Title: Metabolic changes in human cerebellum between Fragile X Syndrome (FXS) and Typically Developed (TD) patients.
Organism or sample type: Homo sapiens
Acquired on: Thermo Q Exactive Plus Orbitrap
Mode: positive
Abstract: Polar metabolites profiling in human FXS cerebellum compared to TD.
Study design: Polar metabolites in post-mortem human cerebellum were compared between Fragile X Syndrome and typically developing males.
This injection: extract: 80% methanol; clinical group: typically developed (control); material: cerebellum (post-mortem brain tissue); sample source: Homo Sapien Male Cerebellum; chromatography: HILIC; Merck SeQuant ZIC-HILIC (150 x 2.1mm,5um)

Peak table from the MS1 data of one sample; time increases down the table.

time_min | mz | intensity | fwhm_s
6.30 | 106.053 | 2.1e4 | 6
6.33 | 288.228 | 2.9e5 | 19
6.33 | 190.013 | 2.7e5 | 12
6.33 | 247.092 | 1.5e5 | 16
6.33 | 267.059 | 9.1e4 | 13
6.33 | 235.092 | 6.7e4 | 13
6.33 | 209.090 | 5.5e4 | 16
6.33 | 186.197 | 4.4e4 | 47
6.33 | 217.082 | 3.9e4 | 12
6.33 | 95.086 | 3.9e4 | 48
6.33 | 340.268 | 3.6e4 | 48
6.33 | 141.102 | 2.6e4 | 22
6.35 | 174.039 | 2.5e5 | 15
6.35 | 268.127 | 2.1e5 | 17
6.35 | 373.160 | 1.2e5 | 13
6.35 | 152.071 | 7.8e4 | 19
6.35 | 280.150 | 7.5e4 | 12
6.35 | 399.199 | 3.4e4 | 13
6.35 | 663.453 | 3.1e4 | 13
6.37 | 188.105 | 1.1e5 | 19
6.37 | 345.129 | 4.3e4 | 12
6.37 | 219.174 | 2.4e4 | 23
6.40 | 194.118 | 3.0e5 | 240
6.40 | 213.085 | 2.5e5 | 17
6.40 | 214.099 | 1.4e5 | 57
6.40 | 212.106 | 1.0e5 | 38
6.40 | 124.087 | 9.8e4 | 12
6.40 | 153.041 | 7.4e4 | 12
6.40 | 198.099 | 7.1e4 | 12
6.40 | 357.249 | 6.4e4 | 23
6.40 | 244.129 | 5.7e4 | 16
6.40 | 197.005 | 5.4e4 | 7
6.40 | 212.978 | 3.6e4 | 7
6.40 | 369.428 | 3.2e4 | 13
6.40 | 230.175 | 3.2e4 | 23
6.40 | 159.989 | 2.9e4 | 26
6.40 | 365.105 | 2.9e4 | 7
6.40 | 400.255 | 2.7e4 | 10
6.40 | 384.188 | 2.6e4 | 16
6.42 | 175.023 | 1.7e5 | 12
6.42 | 631.122 | 1.4e5 | 7
6.42 | 314.171 | 1.2e5 | 16
6.42 | 257.074 | 1.0e5 | 12
6.42 | 273.048 | 8.6e4 | 12
6.42 | 327.166 | 7.4e4 | 22
6.42 | 131.090 | 7.4e4 | 12
6.42 | 314.182 | 6.8e4 | 15
6.42 | 358.197 | 4.3e4 | 38
6.42 | 193.095 | 4.2e4 | 16
6.42 | 388.255 | 4.2e4 | 20
6.42 | 428.262 | 3.6e4 | 7
6.42 | 127.050 | 3.6e4 | 7
6.42 | 166.072 | 3.5e4 | 16
6.42 | 680.479 | 3.2e4 | 39
6.42 | 110.060 | 3.2e4 | 51
6.42 | 392.287 | 2.7e4 | 13
6.42 | 153.091 | 2.6e4 | 23
6.42 | 150.027 | 2.5e4 | 12
6.45 | 295.129 | 2.1e5 | 22
6.45 | 160.108 | 1.6e5 | 25
6.45 | 190.997 | 1.1e5 | 10
6.45 | 171.033 | 8.6e4 | 13
6.45 | 72.084 | 6.5e4 | 7
6.45 | 318.106 | 6.3e4 | 29
6.45 | 212.109 | 4.9e4 | 7
6.45 | 304.176 | 4.5e4 | 13
6.45 | 215.032 | 4.2e4 | 9
6.45 | 454.302 | 3.8e4 | 9
6.45 | 123.079 | 3.7e4 | 22
6.45 | 428.287 | 3.7e4 | 13
6.45 | 114.980 | 3.6e4 | 16
6.45 | 140.107 | 3.5e4 | 9
6.45 | 205.086 | 3.3e4 | 25
6.45 | 332.183 | 2.5e4 | 13
6.47 | 291.085 | 2.4e5 | 10
6.47 | 251.069 | 1.6e5 | 12
6.47 | 238.074 | 1.5e5 | 13
6.47 | 124.087 | 1.5e5 | 10
6.47 | 313.067 | 1.4e5 | 12
6.47 | 408.163 | 7.4e4 | 6
6.47 | 229.059 | 6.9e4 | 16
6.47 | 488.394 | 5.5e4 | 12
6.47 | 73.078 | 4.8e4 | 15
6.47 | 499.290 | 4.7e4 | 13
6.47 | 199.132 | 4.2e4 | 20
6.47 | 478.196 | 3.9e4 | 12
6.47 | 353.207 | 3.8e4 | 52
6.47 | 610.183 | 3.3e4 | 13
6.47 | 162.907 | 2.9e4 | 44
6.50 | 256.059 | 3.5e5 | 15
6.50 | 92.037 | 3.5e5 | 10
6.50 | 159.113 | 3.5e5 | 32
6.50 | 162.050 | 1.1e5 | 12
6.50 | 293.080 | 9.3e4 | 10
6.50 | 158.045 | 5.1e4 | 10
6.50 | 500.296 | 5.1e4 | 10
6.50 | 289.200 | 4.9e4 | 17
6.50 | 154.134 | 4.6e4 | 45
6.52 | 332.193 | 2.5e5 | 16
6.52 | 212.085 | 1.2e5 | 57
6.52 | 80.050 | 1.1e5 | 32
6.52 | 175.071 | 9.9e4 | 13
6.52 | 243.095 | 8.1e4 | 38
6.52 | 122.077 | 5.8e4 | 41
6.52 | 155.010 | 5.1e4 | 12
6.52 | 315.062 | 5.0e4 | 9
6.52 | 266.013 | 4.4e4 | 31
6.52 | 88.073 | 4.0e4 | 12
6.52 | 166.032 | 3.6e4 | 12
6.52 | 155.082 | 3.4e4 | 7
6.54 | 70.066 | 2.6e5 | 15
6.54 | 212.087 | 1.2e5 | 47
6.54 | 244.094 | 1.2e5 | 10
6.54 | 147.047 | 8.4e4 | 12
6.54 | 122.086 | 4.8e4 | 7
6.54 | 144.102 | 4.6e4 | 48
6.54 | 274.140 | 4.4e4 | 13
6.54 | 442.277 | 3.1e4 | 22
6.57 | 164.074 | 7.5e4 | 9
6.57 | 428.205 | 5.1e4 | 15
6.57 | 141.983 | 4.9e4 | 48
6.57 | 313.176 | 4.4e4 | 50
6.57 | 267.038 | 3.7e4 | 12
6.57 | 79.042 | 3.5e4 | 29
6.57 | 180.159 | 3.4e4 | 12
6.57 | 183.161 | 3.4e4 | 45
6.57 | 195.088 | 3.1e4 | 20
6.57 | 472.288 | 3.1e4 | 10
6.57 | 112.018 | 2.8e4 | 10
6.57 | 331.162 | 2.7e4 | 15
6.59 | 322.055 | 2.2e5 | 14
6.59 | 304.186 | 2.1e5 | 17
6.59 | 306.081 | 1.8e5 | 15
6.59 | 212.081 | 5.2e4 | 19
6.59 | 759.221 | 4.1e4 | 74
6.59 | 101.060 | 3.9e4 | 7
6.59 | 234.097 | 3.8e4 | 10
6.59 | 398.204 | 3.5e4 | 9
6.62 | 157.994 | 7.0e4 | 55
6.62 | 292.127 | 5.1e4 | 15
6.62 | 786.163 | 4.5e4 | 9
6.62 | 155.118 | 3.5e4 | 17
6.64 | 249.096 | 3.7e4 | 10
6.66 | 471.284 | 1.5e5 | 20
6.66 | 224.128 | 1.3e5 | 131
6.66 | 285.102 | 4.9e4 | 10
6.69 | 282.179 | 1.4e5 | 16
6.69 | 203.103 | 8.0e4 | 29
6.69 | 154.026 | 7.0e4 | 9
6.69 | 120.102 | 6.8e4 | 20
6.71 | 281.113 | 3.1e5 | 19
6.71 | 160.034 | 1.1e5 | 10
6.71 | 287.053 | 9.9e4 | 12
6.71 | 158.100 | 9.2e4 | 10
6.71 | 161.111 | 6.2e4 | 42
6.71 | 127.087 | 6.0e4 | 55
6.71 | 346.070 | 4.6e4 | 9
6.71 | 107.071 | 4.2e4 | 12
6.74 | 194.085 | 1.9e5 | 153
6.74 | 215.139 | 1.7e5 | 13
6.74 | 176.128 | 1.7e5 | 12
6.74 | 169.017 | 1.6e5 | 13
6.74 | 231.134 | 1.5e5 | 13
6.74 | 256.039 | 1.0e5 | 13
6.74 | 283.176 | 6.9e4 | 33
6.74 | 397.255 | 6.6e4 | 16
6.74 | 89.071 | 6.3e4 | 129
6.74 | 255.155 | 5.9e4 | 25
6.74 | 318.166 | 5.3e4 | 48
6.74 | 157.170 | 4.2e4 | 19
6.76 | 269.111 | 2.4e5 | 16
6.76 | 300.203 | 1.5e5 | 44
6.76 | 146.092 | 1.3e5 | 14
6.76 | 254.043 | 1.2e5 | 16
6.76 | 98.060 | 1.2e5 | 13
6.76 | 445.164 | 7.9e4 | 48
6.76 | 375.046 | 7.0e4 | 10
6.76 | 290.184 | 6.3e4 | 16
6.76 | 71.063 | 5.9e4 | 12
6.76 | 182.190 | 5.3e4 | 33
6.76 | 279.106 | 4.6e4 | 10
6.76 | 97.027 | 3.7e4 | 10
6.78 | 344.075 | 1.2e5 | 14
6.78 | 143.118 | 8.1e4 | 16
6.78 | 150.605 | 6.5e4 | 9
6.78 | 314.269 | 5.1e4 | 65
6.78 | 169.134 | 5.0e4 | 77
6.81 | 126.092 | 2.4e5 | 13
6.81 | 353.064 | 8.0e4 | 9
6.81 | 215.158 | 5.0e4 | 119
6.83 | 198.089 | 2.3e5 | 14
6.83 | 206.631 | 1.1e5 | 16
6.83 | 279.027 | 1.1e5 | 14
6.83 | 160.097 | 1.0e5 | 23
6.83 | 171.096 | 6.6e4 | 10
6.83 | 137.060 | 6.2e4 | 10
6.83 | 196.118 | 5.7e4 | 14
6.83 | 190.120 | 5.2e4 | 6
6.83 | 193.095 | 3.8e4 | 17
6.86 | 172.133 | 2.3e5 | 14
